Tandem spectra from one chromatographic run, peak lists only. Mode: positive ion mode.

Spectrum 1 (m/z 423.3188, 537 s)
[166.159,116]; [183.078,258]; [199.151,213]; [227.127,206]; [237.949,213]; [242.843,206]; [259.214,148]; [279.106,193]; [295.239,251]; [325.343,193]; [360.213,200]; [377.981,232]; [402.851,226]; [405.162,200]; [407.334,135]; [421.335,168]; [423.324,999]

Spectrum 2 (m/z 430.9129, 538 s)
[107.086,147]; [121.098,127]; [136.024,111]; [145.106,140]; [158.971,147]; [176.112,88]; [184.192,95]; [226.952,999]; [229.153,121]; [231.167,111]; [294.922,121]; [295.924,124]; [296.990,121]; [311.286,147]; [362.931,98]; [365.128,118]; [411.373,91]; [428.148,104]; [428.321,108]; [429.208,121]; [429.317,157]; [429.366,101]

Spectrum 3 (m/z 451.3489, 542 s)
[217.164,603]; [259.030,565]; [320.862,622]; [334.203,716]; [352.808,358]; [372.823,433]; [381.310,678]; [436.372,754]; [449.244,999]; [449.360,584]

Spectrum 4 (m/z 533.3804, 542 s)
[210.113,98]; [226.948,68]; [250.178,74]; [299.728,75]; [317.211,65]; [397.244,56]; [412.757,125]; [413.319,67]; [425.305,70]; [432.998,61]; [462.338,60]; [465.124,65]; [472.004,104]; [472.419,86]; [488.323,60]; [512.132,68]; [513.602,105]; [529.863,72]; [530.373,70]; [531.376,82]; [531.391,111]; [533.384,999]

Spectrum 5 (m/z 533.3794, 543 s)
[226.952,343]; [315.116,226]; [350.259,209]; [353.264,117]; [362.936,142]; [371.253,121]; [449.305,171]; [460.448,130]; [465.214,159]; [465.244,109]; [473.038,150]; [473.380,196]; [487.813,138]; [488.116,109]; [496.343,176]; [512.403,180]; [525.164,109]; [530.362,234]; [531.374,196]; [531.410,326]; [531.844,355]; [533.384,999]

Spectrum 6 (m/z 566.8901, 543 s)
[109.100,163]; [226.955,760]; [243.950,212]; [275.075,168]; [280.270,190]; [294.927,174]; [294.949,206]; [295.963,195]; [314.273,277]; [351.411,179]; [362.924,999]; [366.090,174]; [430.912,185]; [433.388,179]; [499.901,239]; [531.839,282]; [546.531,326]; [549.485,206]; [552.605,244]; [564.396,233]; [564.448,228]; [564.866,179]

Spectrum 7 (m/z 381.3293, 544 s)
[145.941,69]; [191.842,23]; [211.103,60]; [260.070,94]; [311.181,74]; [320.811,80]; [335.040,50]; [335.295,51]; [343.737,92]; [363.193,60]; [379.232,81]; [381.334,999]

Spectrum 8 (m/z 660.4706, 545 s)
[283.265,275]; [375.258,245]; [382.343,149]; [385.896,162]; [495.262,602]; [519.594,165]; [524.823,162]; [535.958,225]; [552.334,228]; [552.364,172]; [582.320,152]; [592.491,999]; [593.504,503]; [594.497,218]; [631.409,152]; [639.099,208]; [640.418,189]; [657.157,165]; [657.483,155]; [658.096,199]; [658.156,155]; [660.479,146]

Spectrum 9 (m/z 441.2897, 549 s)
[207.057,255]; [226.947,269]; [306.135,106]; [306.905,234]; [308.899,305]; [333.137,227]; [434.460,220]; [439.173,248]; [439.336,241]; [439.346,184]; [441.296,999]

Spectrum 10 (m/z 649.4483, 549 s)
[158.963,543]; [211.097,506]; [226.952,469]; [229.165,567]; [242.927,469]; [269.256,506]; [295.257,518]; [315.288,629]; [362.920,555]; [366.317,580]; [430.933,629]; [601.383,493]; [613.409,530]; [629.090,617]; [634.909,518]; [636.374,530]; [646.106,580]; [646.421,530]; [646.468,555]; [647.007,481]; [647.436,999]; [647.489,617]

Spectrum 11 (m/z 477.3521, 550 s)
[137.015,113]; [226.948,153]; [263.122,121]; [269.972,189]; [340.208,133]; [344.162,125]; [348.778,137]; [361.250,101]; [362.924,105]; [394.112,125]; [417.188,52]; [417.806,52]; [434.357,40]; [463.390,153]; [472.423,60]; [474.276,197]; [475.319,133]; [477.351,999]

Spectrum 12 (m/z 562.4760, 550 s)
[158.968,456]; [209.113,427]; [226.951,999]; [228.107,301]; [271.902,349]; [294.940,456]; [334.286,340]; [337.109,359]; [362.921,679]; [425.267,291]; [430.927,757]; [435.233,359]; [492.382,388]; [498.877,291]; [500.915,310]; [501.446,398]; [524.990,475]; [555.191,242]; [559.396,757]; [559.438,271]; [560.374,349]; [560.442,310]

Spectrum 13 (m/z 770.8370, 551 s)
[158.971,112]; [179.008,108]; [226.952,999]; [228.835,94]; [315.155,92]; [430.924,103]; [498.905,266]; [526.797,94]; [566.893,180]; [567.883,108]; [578.547,99]; [617.435,97]; [634.880,220]; [639.457,114]; [702.860,119]; [727.735,94]; [747.111,132]; [749.158,123]; [755.660,140]; [767.510,160]; [767.656,154]; [768.714,101]

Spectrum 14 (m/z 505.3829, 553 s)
[221.120,182]; [226.216,208]; [226.947,120]; [226.968,265]; [294.938,177]; [301.213,229]; [320.878,187]; [321.866,265]; [326.309,250]; [372.175,140]; [388.842,172]; [388.877,224]; [440.132,203]; [440.199,182]; [460.232,130]; [466.160,224]; [466.195,208]; [502.848,187]; [503.313,177]; [503.817,135]; [503.849,224]; [505.389,999]

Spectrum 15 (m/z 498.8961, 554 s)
[122.951,232]; [158.972,218]; [170.032,127]; [181.106,186]; [219.864,91]; [226.893,54]; [226.950,999]; [227.958,118]; [229.171,50]; [294.935,150]; [296.993,209]; [297.174,127]; [320.855,195]; [362.926,254]; [363.939,168]; [430.906,241]; [444.233,200]; [459.322,141]; [496.459,68]; [497.320,223]; [497.332,200]; [497.378,109]

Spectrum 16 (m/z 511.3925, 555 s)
[209.104,79]; [213.019,138]; [226.950,358]; [227.956,96]; [228.196,90]; [264.298,86]; [268.969,169]; [306.902,234]; [311.300,138]; [323.773,121]; [362.916,114]; [441.303,107]; [464.144,100]; [474.314,141]; [484.713,155]; [490.157,110]; [496.545,103]; [508.233,52]; [508.269,141]; [509.270,55]; [509.432,127]; [511.396,999]

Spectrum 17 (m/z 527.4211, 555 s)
[146.977,371]; [150.848,532]; [182.895,886]; [226.963,854]; [252.880,564]; [256.976,451]; [270.295,999]; [320.857,548]; [321.871,435]; [352.900,548]; [388.850,644]; [444.365,612]; [455.697,419]; [467.374,516]; [468.377,532]; [487.332,338]; [512.081,354]; [520.347,403]; [525.308,242]; [525.600,451]; [525.860,806]; [525.910,371]

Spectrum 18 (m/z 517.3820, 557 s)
[226.953,143]; [233.116,185]; [234.125,127]; [234.204,26]; [242.921,87]; [242.946,119]; [243.927,93]; [264.924,132]; [311.926,114]; [336.926,111]; [379.907,103]; [475.438,95]; [475.876,114]; [494.977,98]; [499.984,109]; [512.244,45]; [514.404,66]; [515.280,69]; [515.350,204]; [515.488,32]; [515.583,111]; [517.386,999]

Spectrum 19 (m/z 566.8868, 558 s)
[123.086,211]; [158.965,381]; [178.989,160]; [204.129,164]; [226.954,287]; [296.288,203]; [299.892,153]; [315.168,156]; [349.674,178]; [362.935,276]; [391.804,160]; [430.913,999]; [431.923,349]; [432.919,153]; [497.828,164]; [534.333,171]; [536.387,171]; [564.136,236]; [564.417,291]; [564.484,156]; [564.898,156]; [566.894,160]

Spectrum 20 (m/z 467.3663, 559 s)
[265.292,95]; [294.924,127]; [336.344,30]; [411.356,95]; [426.353,62]; [429.365,235]; [440.382,62]; [446.383,57]; [451.355,76]; [464.464,108]; [465.159,100]; [465.305,106]; [467.369,999]

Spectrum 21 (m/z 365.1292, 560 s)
[129.018,110]; [158.965,161]; [193.130,101]; [224.903,72]; [226.952,177]; [226.988,125]; [227.952,54]; [252.885,83]; [299.219,78]; [300.087,99]; [300.964,38]; [303.961,74]; [311.900,67]; [314.810,65]; [317.255,103]; [350.961,38]; [362.255,74]; [363.017,99]; [363.241,141]; [365.134,999]

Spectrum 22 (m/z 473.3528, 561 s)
[75.942,200]; [191.107,321]; [200.940,194]; [256.215,242]; [268.849,188]; [270.984,321]; [305.158,188]; [308.313,85]; [336.919,188]; [337.106,236]; [404.060,194]; [413.262,218]; [415.133,206]; [428.022,254]; [429.373,248]; [452.305,218]; [466.686,176]; [471.298,266]; [471.336,412]; [471.380,272]; [473.352,999]

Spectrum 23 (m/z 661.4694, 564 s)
[158.964,252]; [170.131,178]; [207.985,183]; [226.951,420]; [243.057,237]; [252.908,188]; [262.251,198]; [307.069,228]; [321.863,183]; [362.930,193]; [403.227,178]; [412.379,188]; [628.403,198]; [642.407,232]; [656.171,193]; [657.462,188]; [657.753,242]; [658.442,237]; [658.915,297]; [659.101,183]; [659.483,999]; [659.962,430]

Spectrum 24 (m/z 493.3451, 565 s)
[233.235,258]; [234.203,180]; [291.925,122]; [292.146,116]; [327.251,271]; [340.210,142]; [349.223,206]; [391.007,168]; [427.835,213]; [440.007,264]; [451.326,193]; [458.990,129]; [463.243,148]; [471.379,251]; [485.839,110]; [490.385,129]; [491.373,528]; [493.348,999]

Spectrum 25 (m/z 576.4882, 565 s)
[226.956,175]; [263.109,157]; [264.136,197]; [296.314,157]; [312.294,188]; [342.950,224]; [365.133,161]; [382.342,166]; [442.307,206]; [442.838,184]; [443.198,103]; [447.929,152]; [519.688,112]; [550.911,143]; [558.660,215]; [570.920,94]; [571.786,94]; [573.395,233]; [573.426,143]; [574.392,175]; [574.494,107]; [576.488,999]

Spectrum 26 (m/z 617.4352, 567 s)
[79.030,287]; [154.122,191]; [305.185,323]; [336.349,221]; [347.014,221]; [361.238,263]; [372.234,215]; [378.907,102]; [398.939,144]; [443.887,209]; [458.651,293]; [539.374,174]; [552.427,174]; [574.393,311]; [597.966,269]; [599.402,287]; [615.294,120]; [615.373,155]; [615.430,389]; [615.501,323]; [615.551,168]; [617.431,999]

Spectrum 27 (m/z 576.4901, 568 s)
[122.101,866]; [199.152,783]; [210.924,999]; [226.954,666]; [259.028,683]; [276.939,533]; [306.888,650]; [319.209,616]; [333.671,400]; [337.119,650]; [365.133,550]; [461.682,416]; [505.374,666]; [507.143,433]; [532.935,566]; [535.377,666]; [536.388,883]; [536.428,533]; [554.397,700]; [555.391,666]; [573.358,733]; [574.391,749]

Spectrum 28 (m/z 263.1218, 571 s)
[218.995,316]; [222.113,500]; [261.136,999]

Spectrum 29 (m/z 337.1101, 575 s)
[162.861,19]; [188.140,52]; [198.184,55]; [277.771,55]; [294.310,36]; [315.804,16]; [315.998,73]; [321.306,54]; [334.733,36]; [335.148,36]; [337.105,999]

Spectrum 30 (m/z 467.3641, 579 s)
[191.183,324]; [226.953,647]; [294.938,398]; [330.989,324]; [421.392,324]; [422.140,324]; [430.921,268]; [464.314,185]; [465.177,305]; [465.314,324]; [467.365,999]

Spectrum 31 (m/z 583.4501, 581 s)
[107.968,326]; [244.142,266]; [268.965,311]; [280.268,340]; [305.790,333]; [310.914,392]; [328.218,281]; [352.141,303]; [397.358,422]; [430.978,266]; [431.925,311]; [464.791,274]; [470.366,488]; [517.912,281]; [539.581,289]; [563.521,340]; [580.490,296]; [580.706,414]; [581.282,333]; [581.491,274]; [581.904,451]; [583.449,999]

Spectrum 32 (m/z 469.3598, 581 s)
[243.172,318]; [405.232,131]; [407.909,430]; [428.243,299]; [466.539,243]; [466.823,486]; [467.120,327]; [467.368,336]; [469.355,999]

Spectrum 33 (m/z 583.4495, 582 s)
[128.953,117]; [153.981,139]; [226.949,237]; [228.964,157]; [231.174,142]; [231.849,139]; [242.946,182]; [370.314,135]; [378.890,128]; [379.922,117]; [479.221,157]; [563.390,142]; [578.738,164]; [579.672,135]; [579.926,135]; [580.065,128]; [580.734,175]; [580.890,153]; [581.371,153]; [581.445,131]; [581.864,120]; [583.452,999]

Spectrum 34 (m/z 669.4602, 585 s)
[158.969,229]; [171.846,101]; [226.952,229]; [283.260,269]; [309.273,103]; [337.237,109]; [430.923,309]; [476.919,139]; [498.902,130]; [622.961,118]; [651.923,141]; [653.835,151]; [665.891,136]; [666.502,141]; [666.601,197]; [666.780,103]; [666.967,227]; [667.467,258]; [667.536,120]; [667.573,139]; [667.798,172]; [669.464,999]

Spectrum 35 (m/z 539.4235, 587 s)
[102.114,214]; [109.006,203]; [133.102,214]; [202.953,247]; [226.945,252]; [270.980,77]; [336.915,230]; [404.897,170]; [468.865,104]; [498.762,225]; [521.521,88]; [536.388,110]; [536.439,165]; [537.246,181]; [537.375,439]; [537.430,220]; [537.606,291]; [539.429,999]

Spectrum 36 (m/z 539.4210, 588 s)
[177.160,824]; [197.980,618]; [200.258,539]; [265.254,508]; [268.933,666]; [268.969,666]; [269.949,682]; [304.342,698]; [318.861,349]; [333.952,571]; [336.928,666]; [362.928,650]; [384.944,444]; [420.887,333]; [488.926,999]; [521.780,333]; [525.980,714]; [536.153,317]; [536.365,920]; [536.572,285]; [537.250,491]; [537.873,682]

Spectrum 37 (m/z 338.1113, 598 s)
[125.097,549]; [149.139,425]; [163.142,162]; [177.159,612]; [186.925,250]; [190.908,612]; [209.956,712]; [211.852,187]; [271.113,462]; [273.975,437]; [290.213,400]; [299.178,175]; [321.088,412]; [334.889,200]; [336.220,599]; [338.108,999]

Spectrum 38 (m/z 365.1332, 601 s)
[158.966,191]; [243.092,701]; [300.921,999]

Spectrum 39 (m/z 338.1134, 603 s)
[209.020,999]; [292.909,690]; [300.875,880]; [322.886,523]; [336.192,476]

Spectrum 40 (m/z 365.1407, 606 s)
[102.910,163]; [194.986,999]; [226.954,856]; [234.039,836]; [270.109,673]; [273.871,958]; [315.151,876]; [338.144,571]; [345.222,713]; [362.245,509]

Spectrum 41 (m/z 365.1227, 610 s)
[113.849,444]; [158.963,777]; [232.929,943]; [234.018,240]; [278.970,999]; [317.866,943]; [320.879,444]; [334.246,610]; [353.731,684]; [362.302,444]

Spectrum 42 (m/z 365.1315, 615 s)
[124.892,999]; [152.186,418]; [251.081,766]; [273.919,534]; [306.967,952]; [317.142,697]

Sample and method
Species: Homo sapiens
MS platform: maXis
Preparation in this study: Moist swabs (50% ethanol), extracted in ethanol-water (1:1); reverse-phase C18 LC, ESI positive, Bruker maXis Impact MS/MS.
Method: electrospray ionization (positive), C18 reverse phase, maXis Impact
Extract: ethanol-water (1:1)
Material: skin swab
Clinical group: healthy
Study: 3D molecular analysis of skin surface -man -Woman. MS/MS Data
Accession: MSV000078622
